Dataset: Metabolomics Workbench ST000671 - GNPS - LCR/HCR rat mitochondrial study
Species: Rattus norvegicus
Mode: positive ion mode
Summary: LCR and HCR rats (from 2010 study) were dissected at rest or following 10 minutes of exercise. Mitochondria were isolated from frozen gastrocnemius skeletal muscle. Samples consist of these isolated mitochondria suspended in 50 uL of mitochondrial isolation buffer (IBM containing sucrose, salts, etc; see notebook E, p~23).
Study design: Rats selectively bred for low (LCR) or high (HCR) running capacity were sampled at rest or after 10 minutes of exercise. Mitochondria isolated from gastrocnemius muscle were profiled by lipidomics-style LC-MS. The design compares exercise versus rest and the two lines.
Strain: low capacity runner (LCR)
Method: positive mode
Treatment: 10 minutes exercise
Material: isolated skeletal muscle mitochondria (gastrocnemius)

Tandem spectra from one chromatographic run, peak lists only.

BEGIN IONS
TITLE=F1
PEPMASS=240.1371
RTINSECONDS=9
85.040 9
127.086 29
133.083 6
195.122 8
198.087 5
223.116 25
240.134 100
END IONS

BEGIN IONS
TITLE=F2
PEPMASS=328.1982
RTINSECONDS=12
98.981 67
133.079 10
174.986 17
175.989 28
283.156 49
311.154 100
END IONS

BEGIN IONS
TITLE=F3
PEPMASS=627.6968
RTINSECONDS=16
73.027 21
89.057 58
124.075 22
133.080 100
177.104 86
199.116 18
221.128 45
265.152 21
625.765 24
625.865 26
END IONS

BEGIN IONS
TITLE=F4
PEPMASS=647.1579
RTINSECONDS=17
73.030 21
89.061 61
124.081 23
133.086 100
146.095 17
177.112 80
199.125 17
221.138 40
265.164 19
647.157 30
END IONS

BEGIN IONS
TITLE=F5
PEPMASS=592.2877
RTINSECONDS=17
73.027 23
87.042 18
89.057 59
124.076 21
133.080 100
177.104 85
221.128 36
265.153 20
590.625 19
592.291 23
END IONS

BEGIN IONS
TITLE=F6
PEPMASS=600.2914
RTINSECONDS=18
73.031 39
87.047 25
89.061 76
124.081 33
133.086 100
177.112 95
221.139 59
309.191 24
598.649 30
600.288 34
END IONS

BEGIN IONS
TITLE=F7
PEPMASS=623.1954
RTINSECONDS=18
89.061 68
133.086 100
177.112 65
221.138 32
548.331 18
605.338 65
606.341 98
614.384 21
621.488 18
623.197 26
END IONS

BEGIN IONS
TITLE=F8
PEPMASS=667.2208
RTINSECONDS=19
89.062 24
133.087 54
177.112 32
221.137 23
265.167 18
649.364 48
650.364 100
658.411 44
658.905 21
667.220 33
END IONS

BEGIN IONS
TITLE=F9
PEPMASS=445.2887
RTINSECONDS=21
89.061 26
133.086 33
177.112 23
199.125 6
221.138 16
243.151 8
428.260 55
436.775 95
437.273 7
445.288 100
END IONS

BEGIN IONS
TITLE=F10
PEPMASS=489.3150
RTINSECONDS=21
89.061 11
112.895 11
133.086 23
177.111 13
221.140 11
292.879 9
308.849 9
472.286 34
480.801 88
489.314 100
END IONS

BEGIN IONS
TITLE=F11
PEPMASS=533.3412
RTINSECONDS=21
89.061 11
133.088 14
177.111 13
221.141 8
381.080 26
484.198 7
516.310 11
524.825 74
525.333 10
533.341 100
END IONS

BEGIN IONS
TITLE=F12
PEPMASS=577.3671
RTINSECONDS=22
133.088 7
136.940 20
177.119 7
234.919 21
256.987 6
381.080 15
419.034 100
517.010 85
568.854 19
577.369 59
END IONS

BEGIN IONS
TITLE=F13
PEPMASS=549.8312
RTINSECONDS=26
133.086 6
177.112 5
321.133 5
365.157 9
409.183 8
453.210 5
497.235 13
541.263 18
541.316 29
549.829 100
END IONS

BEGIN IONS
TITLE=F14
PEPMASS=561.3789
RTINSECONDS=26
89.062 6
133.086 10
177.111 6
221.137 5
371.224 4
459.283 4
520.331 4
544.348 5
552.869 36
561.375 100
END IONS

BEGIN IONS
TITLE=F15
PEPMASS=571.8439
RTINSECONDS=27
89.061 4
177.114 5
321.131 4
365.161 5
409.191 8
453.211 6
497.232 7
541.265 11
563.327 23
571.844 100
END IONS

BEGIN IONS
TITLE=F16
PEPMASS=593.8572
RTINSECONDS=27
133.085 7
365.152 6
409.182 9
453.207 6
497.242 8
541.256 11
555.253 4
585.286 14
585.347 19
593.857 100
END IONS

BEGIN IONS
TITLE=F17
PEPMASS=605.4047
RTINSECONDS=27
89.060 4
133.088 7
177.113 5
221.136 3
459.283 3
476.223 3
588.343 3
588.376 3
596.892 19
605.400 100
END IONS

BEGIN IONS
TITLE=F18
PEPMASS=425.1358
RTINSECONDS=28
416.225 1
425.137 100
END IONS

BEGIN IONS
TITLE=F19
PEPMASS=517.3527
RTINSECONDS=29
89.062 9
133.085 18
177.113 12
221.138 7
283.175 6
371.232 6
415.246 6
500.326 9
508.839 47
517.352 100
END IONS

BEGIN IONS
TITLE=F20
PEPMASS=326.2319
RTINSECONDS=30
57.073 13
103.039 9
113.134 5
121.064 9
133.062 5
151.076 34
197.082 100
309.211 25
326.234 69
END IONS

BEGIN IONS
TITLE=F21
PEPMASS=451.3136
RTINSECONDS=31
89.062 23
133.085 38
177.113 20
195.122 17
239.146 20
371.226 19
391.179 18
434.289 35
442.799 86
451.313 100
END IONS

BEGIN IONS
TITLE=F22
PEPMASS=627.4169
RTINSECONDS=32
89.061 5
133.086 11
177.112 8
221.139 4
547.335 4
591.363 4
608.387 5
618.906 24
619.404 3
627.418 100
END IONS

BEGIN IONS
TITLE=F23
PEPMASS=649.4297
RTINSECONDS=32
89.061 3
133.086 8
177.114 6
221.137 2
277.216 2
415.252 2
476.309 2
608.391 3
640.919 15
649.427 100
END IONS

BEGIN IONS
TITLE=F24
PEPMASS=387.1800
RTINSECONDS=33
77.040 4
79.057 9
93.075 5
105.072 100
119.047 3
121.068 14
267.124 8
281.102 5
331.127 8
387.185 93
END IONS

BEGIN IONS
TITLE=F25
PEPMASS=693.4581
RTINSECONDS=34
89.062 22
133.087 49
177.111 28
277.216 16
520.334 16
547.330 17
608.391 17
652.415 16
676.392 25
684.943 100
END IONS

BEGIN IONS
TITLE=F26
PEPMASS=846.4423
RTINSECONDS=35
119.087 12
135.080 4
281.137 5
415.211 100
432.237 41
846.434 27
END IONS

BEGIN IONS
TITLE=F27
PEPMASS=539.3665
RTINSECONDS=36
89.061 9
133.086 17
177.112 11
221.138 6
459.280 5
503.303 6
522.339 7
530.851 49
531.357 5
539.365 100
END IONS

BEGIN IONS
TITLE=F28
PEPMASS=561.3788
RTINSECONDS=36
89.061 7
133.086 12
177.112 9
221.137 4
277.216 4
415.253 3
459.282 4
544.346 5
552.865 33
561.377 100
END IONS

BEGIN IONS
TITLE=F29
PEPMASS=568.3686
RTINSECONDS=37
89.061 4
133.086 9
147.072 4
177.114 5
233.188 5
277.214 7
503.791 10
559.854 33
560.357 4
568.365 100
END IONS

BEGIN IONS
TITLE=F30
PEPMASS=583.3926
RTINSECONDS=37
89.061 6
133.086 13
177.112 8
221.138 5
415.253 3
518.817 3
564.359 4
574.877 37
575.379 3
583.391 100
END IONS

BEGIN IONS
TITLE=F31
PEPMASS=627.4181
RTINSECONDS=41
89.061 5
133.086 10
177.113 7
221.138 3
371.222 3
591.363 3
608.382 4
618.904 28
619.408 3
627.416 100
END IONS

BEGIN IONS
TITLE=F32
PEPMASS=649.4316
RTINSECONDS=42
89.061 4
133.086 6
177.112 5
221.139 2
459.279 3
547.325 2
564.358 2
591.362 2
640.915 14
649.429 100
END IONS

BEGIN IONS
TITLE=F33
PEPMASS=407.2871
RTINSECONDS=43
89.062 14
121.064 19
133.089 26
177.115 26
277.216 32
327.200 14
334.205 19
390.262 39
398.774 98
407.289 100
END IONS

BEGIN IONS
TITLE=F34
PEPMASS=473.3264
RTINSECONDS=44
57.074 10
89.062 12
121.066 13
133.087 21
177.113 12
233.191 11
277.216 14
408.753 29
464.814 77
473.328 100
END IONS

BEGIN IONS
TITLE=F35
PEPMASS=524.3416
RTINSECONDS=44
89.062 5
121.066 4
133.087 6
233.192 5
277.215 9
321.244 3
451.164 5
459.768 18
515.829 42
524.342 100
END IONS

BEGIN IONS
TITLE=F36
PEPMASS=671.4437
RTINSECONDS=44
89.061 5
133.087 7
175.095 3
177.113 6
233.192 3
277.223 5
309.195 2
662.927 14
663.439 4
671.440 100
END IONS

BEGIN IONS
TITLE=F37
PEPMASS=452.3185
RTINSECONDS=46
57.073 23
89.061 22
121.066 22
133.086 27
177.112 17
277.216 15
387.238 36
443.302 100
443.803 34
452.316 45
END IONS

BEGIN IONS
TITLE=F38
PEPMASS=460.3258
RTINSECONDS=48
89.061 8
133.082 6
135.080 7
165.094 7
177.117 6
205.164 5
249.190 18
359.210 27
443.303 85
460.325 100
END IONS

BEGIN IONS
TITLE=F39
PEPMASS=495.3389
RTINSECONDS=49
57.073 7
89.061 10
121.065 10
133.086 14
177.113 10
233.191 10
277.217 15
430.766 27
486.828 61
495.341 100
END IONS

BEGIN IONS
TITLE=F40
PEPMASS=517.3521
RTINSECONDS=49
89.062 8
121.066 7
133.087 11
165.091 5
177.113 8
233.191 8
277.217 12
452.776 17
508.840 48
517.353 100
END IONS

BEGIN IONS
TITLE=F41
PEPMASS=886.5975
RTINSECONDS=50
133.085 1
177.111 1
233.190 1
277.216 1
278.219 1
868.572 2
869.573 11
886.600 100
END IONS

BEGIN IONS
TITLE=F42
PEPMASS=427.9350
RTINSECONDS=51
191.093 21
277.215 100
END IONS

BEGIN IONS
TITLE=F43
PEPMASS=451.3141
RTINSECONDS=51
57.073 19
89.061 14
121.064 22
133.085 22
177.112 14
233.189 13
277.216 19
386.737 38
442.800 84
451.312 100
END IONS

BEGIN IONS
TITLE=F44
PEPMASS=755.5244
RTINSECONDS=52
133.085 2
177.111 1
233.189 1
234.192 1
277.216 1
278.219 2
279.222 1
737.493 3
738.494 14
755.521 100
END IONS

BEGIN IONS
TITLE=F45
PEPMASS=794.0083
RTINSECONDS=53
59.059 39
59.065 13
147.085 81
219.093 50
397.232 100
END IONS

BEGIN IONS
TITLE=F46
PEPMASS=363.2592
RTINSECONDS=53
57.075 30
147.079 16
177.112 53
233.187 41
233.201 61
346.018 99
354.750 100
END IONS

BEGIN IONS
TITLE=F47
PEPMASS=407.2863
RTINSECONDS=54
57.073 30
89.061 16
121.065 24
133.087 23
177.111 17
233.186 18
277.216 24
342.711 22
398.774 79
407.287 100
END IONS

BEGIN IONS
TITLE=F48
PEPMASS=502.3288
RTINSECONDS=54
133.084 7
191.095 5
233.188 8
277.218 10
373.186 6
437.753 13
467.313 6
485.310 14
493.815 43
502.329 100
END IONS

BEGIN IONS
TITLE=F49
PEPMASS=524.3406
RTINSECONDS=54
121.066 6
133.085 9
191.095 5
233.190 8
277.214 9
395.102 6
451.162 7
459.769 12
515.828 38
524.343 100
END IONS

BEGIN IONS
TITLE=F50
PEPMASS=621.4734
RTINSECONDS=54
89.061 7
133.087 15
177.113 9
233.190 10
234.194 9
277.217 18
278.220 21
322.247 7
492.288 17
604.413 100
END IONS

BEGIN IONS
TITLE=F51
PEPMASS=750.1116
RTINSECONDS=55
59.069 8
177.113 19
191.094 5
233.182 16
277.214 18
321.238 6
733.480 100
END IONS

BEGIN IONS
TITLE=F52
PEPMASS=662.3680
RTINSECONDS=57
59.062 25
133.087 37
275.196 21
277.215 65
321.245 35
645.410 33
645.432 43
647.430 44
662.366 100
END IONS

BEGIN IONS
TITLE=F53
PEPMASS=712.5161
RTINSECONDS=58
89.060 9
177.110 9
178.114 9
234.195 10
277.213 13
278.220 18
279.214 10
651.443 10
694.461 19
695.475 100
END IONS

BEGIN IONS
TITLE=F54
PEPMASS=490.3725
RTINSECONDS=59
89.058 8
133.086 7
165.090 8
167.087 6
210.116 6
277.217 12
278.214 7
360.208 17
361.214 49
473.339 100
END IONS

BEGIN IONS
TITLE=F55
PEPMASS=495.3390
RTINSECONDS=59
89.061 7
121.065 7
133.086 10
177.112 6
221.139 5
233.191 7
277.218 11
430.764 18
486.827 46
495.338 100
END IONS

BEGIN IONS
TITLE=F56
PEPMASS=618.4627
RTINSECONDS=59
59.063 53
73.030 22
89.063 24
159.084 19
231.173 46
277.218 51
335.223 28
601.397 100
603.412 75
618.469 25
END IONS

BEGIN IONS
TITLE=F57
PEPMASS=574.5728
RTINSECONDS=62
133.061 33
161.092 22
177.118 15
233.191 34
277.210 66
319.228 71
321.234 20
445.197 36
557.354 100
557.373 87
END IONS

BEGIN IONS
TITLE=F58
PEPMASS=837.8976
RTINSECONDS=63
59.059 46
277.210 100
END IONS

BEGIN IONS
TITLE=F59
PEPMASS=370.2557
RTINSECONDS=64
57.072 14
165.087 7
165.094 2
223.096 54
231.176 3
241.109 34
335.223 100
370.256 31
END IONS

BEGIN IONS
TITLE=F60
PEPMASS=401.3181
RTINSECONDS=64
89.061 5
121.065 9
122.068 7
133.088 6
165.091 9
166.093 8
178.115 6
271.154 39
272.157 78
384.283 100
END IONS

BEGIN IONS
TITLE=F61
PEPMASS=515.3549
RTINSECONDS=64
89.062 5
121.065 5
133.085 11
147.080 5
177.115 8
233.191 9
277.216 11
321.244 7
403.237 22
515.357 100
END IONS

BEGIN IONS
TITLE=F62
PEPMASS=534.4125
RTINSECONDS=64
89.061 4
133.087 7
233.190 5
234.193 6
277.218 7
278.219 8
279.222 8
404.237 11
405.239 21
517.365 100
END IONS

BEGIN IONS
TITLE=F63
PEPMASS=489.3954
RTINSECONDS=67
89.060 6
121.065 7
133.086 10
165.091 8
234.193 8
277.216 7
278.219 17
359.206 22
360.210 44
472.335 100
END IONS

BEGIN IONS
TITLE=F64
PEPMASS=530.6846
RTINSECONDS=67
59.064 36
175.096 22
231.172 25
277.206 92
389.265 22
403.242 88
513.332 12
515.366 100
END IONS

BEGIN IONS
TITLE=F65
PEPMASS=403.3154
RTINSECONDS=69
121.064 16
122.066 9
133.084 13
166.092 9
272.160 16
273.161 61
274.164 70
386.263 10
386.289 100
403.317 74
END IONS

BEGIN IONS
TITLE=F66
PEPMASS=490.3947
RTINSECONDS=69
89.061 5
121.065 5
133.085 6
165.090 5
277.215 6
278.220 6
279.222 8
360.210 18
361.211 33
473.337 100
END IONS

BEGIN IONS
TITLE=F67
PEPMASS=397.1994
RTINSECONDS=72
91.050 10
101.030 11
107.089 72
119.085 57
129.052 61
133.062 74
135.080 100
207.098 62
263.125 70
END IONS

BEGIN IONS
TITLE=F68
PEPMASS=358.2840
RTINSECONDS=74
121.064 18
122.069 17
166.094 18
167.097 10
227.125 30
228.132 71
229.134 100
341.083 10
341.261 31
358.289 97
END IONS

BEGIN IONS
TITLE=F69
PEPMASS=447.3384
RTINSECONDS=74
133.085 5
234.188 5
278.219 5
279.218 5
316.184 14
317.187 30
318.189 34
429.315 8
430.313 95
447.342 100
END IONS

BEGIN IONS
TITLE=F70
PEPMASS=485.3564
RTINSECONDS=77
59.062 14
59.071 5
102.127 5
102.133 3
133.089 1
392.741 5
485.359 100
END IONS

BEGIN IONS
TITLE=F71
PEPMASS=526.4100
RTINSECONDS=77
83.088 2
95.081 1
100.111 14
117.065 1
119.088 2
315.177 1
385.273 21
427.309 4
466.250 2
526.409 100
END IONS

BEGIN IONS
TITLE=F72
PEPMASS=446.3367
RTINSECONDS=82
122.067 7
166.086 4
210.123 6
211.138 3
315.179 4
316.188 14
317.185 34
428.301 11
429.308 86
446.338 100
END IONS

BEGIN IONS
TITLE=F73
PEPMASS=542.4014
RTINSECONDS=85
88.112 28
542.406 100
END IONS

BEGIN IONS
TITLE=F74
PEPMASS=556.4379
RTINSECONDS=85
89.057 2
102.127 5
133.084 5
177.112 4
283.176 1
371.227 28
415.284 52
539.406 9
539.422 3
556.440 100
END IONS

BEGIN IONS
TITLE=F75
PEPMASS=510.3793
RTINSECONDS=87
55.063 2
83.088 2
100.112 16
121.068 1
508.700 2
510.376 100
END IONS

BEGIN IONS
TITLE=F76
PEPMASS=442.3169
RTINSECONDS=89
87.046 16
121.066 3
277.216 2
313.159 7
442.321 100
END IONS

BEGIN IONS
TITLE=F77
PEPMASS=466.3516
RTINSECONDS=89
83.089 4
89.064 1
100.112 26
466.353 100
END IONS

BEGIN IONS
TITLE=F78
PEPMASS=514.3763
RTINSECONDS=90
88.112 11
133.083 5
265.159 5
328.201 5
359.209 12
383.273 10
406.241 13
414.765 17
497.345 45
514.374 100
END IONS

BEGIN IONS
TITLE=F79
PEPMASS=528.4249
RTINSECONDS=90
88.113 19
102.130 10
177.113 3
317.248 4
387.284 10
511.356 36
528.420 100
END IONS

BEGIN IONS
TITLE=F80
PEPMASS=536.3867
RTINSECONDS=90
89.067 2
133.084 3
177.113 8
195.131 2
436.776 12
503.095 8
536.386 100
END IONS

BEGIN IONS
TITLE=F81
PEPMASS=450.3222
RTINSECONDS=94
121.066 38
165.092 34
177.114 28
433.156 100
441.807 67
450.316 91
END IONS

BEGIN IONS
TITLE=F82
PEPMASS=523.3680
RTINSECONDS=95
57.072 3
85.104 1
177.110 3
184.078 3
458.794 8
486.824 8
514.845 3
514.885 2
515.364 7
523.361 100
END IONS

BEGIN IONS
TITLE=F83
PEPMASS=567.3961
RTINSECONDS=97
89.066 2
133.086 4
177.132 2
289.254 3
333.273 2
502.829 7
530.863 2
558.880 20
558.893 5
567.389 100
END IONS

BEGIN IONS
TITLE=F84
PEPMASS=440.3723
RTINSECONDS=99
88.113 42
291.189 2
311.003 19
311.182 10
317.233 2
367.064 26
423.111 6
423.128 9
423.310 47
440.374 100
END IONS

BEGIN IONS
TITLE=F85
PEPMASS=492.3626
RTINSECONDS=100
133.084 19
229.000 17
230.010 13
363.182 14
384.231 26
392.749 24
436.162 49
475.291 12
475.340 12
492.364 100
END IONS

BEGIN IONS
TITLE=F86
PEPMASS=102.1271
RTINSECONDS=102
53.006 2
60.048 73
60.084 24
102.130 100
END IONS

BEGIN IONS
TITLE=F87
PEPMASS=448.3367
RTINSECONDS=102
89.061 2
124.085 5
177.114 3
340.210 48
348.721 48
439.825 20
448.336 100
END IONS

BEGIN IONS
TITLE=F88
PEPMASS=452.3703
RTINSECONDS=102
57.073 1
87.054 1
100.114 23
121.066 7
435.153 5
443.307 7
443.808 2
452.373 100
END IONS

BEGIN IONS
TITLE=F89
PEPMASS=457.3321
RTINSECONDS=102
89.060 2
101.063 4
102.063 2
147.077 5
165.089 3
448.825 46
457.332 100
END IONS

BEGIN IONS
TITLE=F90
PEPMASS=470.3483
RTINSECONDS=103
88.113 11
88.124 5
133.089 8
177.115 4
284.187 11
309.194 12
341.159 12
362.213 9
370.737 39
470.355 100
END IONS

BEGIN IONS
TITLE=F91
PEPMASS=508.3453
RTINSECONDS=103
165.037 12
183.043 12
229.002 46
379.104 19
379.115 8
435.167 100
491.240 80
491.289 12
499.834 13
508.346 72
END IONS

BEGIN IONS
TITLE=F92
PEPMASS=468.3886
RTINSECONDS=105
89.062 8
133.087 7
177.112 9
221.140 1
239.140 5
283.175 66
451.350 13
451.371 31
468.386 100
END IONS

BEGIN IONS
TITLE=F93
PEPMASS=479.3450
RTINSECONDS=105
121.066 4
133.090 8
165.088 3
221.140 12
223.156 3
386.736 15
414.766 14
442.795 13
470.830 23
479.346 100
END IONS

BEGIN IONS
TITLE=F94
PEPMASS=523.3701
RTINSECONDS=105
133.085 3
177.128 3
184.079 4
289.258 3
430.768 9
458.793 7
486.823 4
514.847 4
514.866 6
523.368 100
END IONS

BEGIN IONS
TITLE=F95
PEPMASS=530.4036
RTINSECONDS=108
133.086 4
165.089 3
209.115 2
275.234 5
319.265 8
359.205 18
401.250 3
513.378 43
521.845 3
530.402 100
END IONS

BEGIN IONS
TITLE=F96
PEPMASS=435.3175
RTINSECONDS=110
57.073 5
117.013 20
147.019 8
159.019 6
165.030 19
183.041 38
229.002 100
379.109 24
426.812 11
435.317 47
END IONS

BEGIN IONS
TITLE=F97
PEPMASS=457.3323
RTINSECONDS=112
57.073 3
101.062 3
121.065 6
133.085 5
364.722 11
392.757 4
420.780 5
420.794 7
448.820 11
457.332 100
END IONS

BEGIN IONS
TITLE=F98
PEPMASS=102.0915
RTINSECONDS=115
58.065 4
60.048 48
60.054 18
60.084 48
102.094 100
END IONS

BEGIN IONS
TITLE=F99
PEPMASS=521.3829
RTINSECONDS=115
89.061 9
133.088 10
259.015 32
406.252 12
414.756 15
414.766 19
465.165 10
465.187 24
512.858 14
521.381 100
END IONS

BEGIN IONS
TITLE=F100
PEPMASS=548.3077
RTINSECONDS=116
104.108 4
119.088 13
133.063 5
157.099 1
162.950 1
263.141 1
397.205 3
489.235 16
531.275 40
548.311 100
END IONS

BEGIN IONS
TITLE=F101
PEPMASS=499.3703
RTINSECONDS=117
89.062 17
175.097 5
177.111 14
392.748 41
482.364 8
490.850 4
499.369 100
END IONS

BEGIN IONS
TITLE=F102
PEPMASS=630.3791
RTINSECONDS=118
100.111 4
119.087 10
263.122 2
307.124 2
397.208 6
527.201 12
531.270 16
531.296 5
548.314 4
630.372 100
END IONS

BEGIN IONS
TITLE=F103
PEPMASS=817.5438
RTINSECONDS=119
89.058 1
133.083 1
133.091 1
233.202 1
344.231 5
476.317 3
565.377 2
769.505 6
809.016 4
817.534 100
END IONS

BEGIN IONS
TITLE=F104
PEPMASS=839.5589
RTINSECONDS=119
131.070 1
133.086 1
177.107 2
303.228 1
532.398 1
652.400 6
741.471 5
778.531 3
779.513 2
839.554 100
END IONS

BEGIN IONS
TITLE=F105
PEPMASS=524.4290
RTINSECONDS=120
100.112 28
516.364 14
524.433 100
END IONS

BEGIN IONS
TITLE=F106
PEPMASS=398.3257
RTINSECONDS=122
57.074 5
77.036 8
121.065 24
133.083 12
165.094 20
227.126 100
269.175 41
381.298 33
381.310 7
398.323 82
END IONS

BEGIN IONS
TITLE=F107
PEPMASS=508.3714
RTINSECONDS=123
121.067 4
147.029 4
322.024 14
337.179 7
378.102 100
379.102 62
434.164 13
435.144 21
435.165 27
491.213 31
END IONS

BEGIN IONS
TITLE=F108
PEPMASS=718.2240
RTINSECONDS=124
89.062 32
133.089 39
177.122 100
503.311 37
END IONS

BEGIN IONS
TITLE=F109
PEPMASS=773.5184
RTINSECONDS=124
121.070 2
133.088 9
476.309 6
608.403 3
708.482 2
711.419 4
752.518 2
764.980 3
765.497 4
773.516 100
END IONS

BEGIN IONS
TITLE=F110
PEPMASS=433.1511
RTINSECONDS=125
147.118 10
223.048 7
245.001 9
271.202 5
279.123 7
321.029 22
335.160 4
335.179 8
377.093 31
433.150 100
END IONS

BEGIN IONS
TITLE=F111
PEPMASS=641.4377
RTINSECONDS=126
133.091 3
177.109 5
213.094 3
239.105 4
257.113 3
576.874 6
623.915 3
632.929 25
639.331 3
641.444 100
END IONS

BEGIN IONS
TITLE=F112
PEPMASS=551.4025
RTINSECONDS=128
119.085 12
120.088 12
134.067 9
295.184 7
295.197 16
371.220 18
476.308 9
534.281 100
542.890 43
543.382 10
END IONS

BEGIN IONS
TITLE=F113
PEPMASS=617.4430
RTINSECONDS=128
89.060 5
133.085 12
309.203 5
476.302 3
547.343 4
558.153 5
564.346 5
608.375 6
608.928 12
617.445 100
END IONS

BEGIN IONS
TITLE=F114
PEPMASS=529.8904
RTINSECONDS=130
57.074 22
89.059 21
177.111 32
259.208 39
283.178 61
512.362 43
513.379 24
520.344 18
521.376 31
529.894 100
END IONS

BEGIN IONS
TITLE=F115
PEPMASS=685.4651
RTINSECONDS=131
89.062 3
133.088 4
177.113 5
301.140 3
665.434 3
669.406 3
676.937 3
676.961 9
677.454 5
685.470 100
END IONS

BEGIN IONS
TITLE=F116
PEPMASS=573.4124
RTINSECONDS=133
133.087 5
221.140 5
259.203 5
453.186 29
476.312 11
520.328 8
556.393 6
564.364 8
564.904 18
573.414 100
END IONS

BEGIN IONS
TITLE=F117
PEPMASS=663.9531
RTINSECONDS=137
133.088 15
175.097 10
177.113 11
277.215 19
477.246 11
535.323 15
559.386 14
576.413 13
647.434 69
663.955 100
END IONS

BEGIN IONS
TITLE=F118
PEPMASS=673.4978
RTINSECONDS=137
89.061 9
133.087 26
134.086 8
177.111 13
178.110 5
221.136 26
415.259 4
459.284 100
460.281 100
656.501 56
END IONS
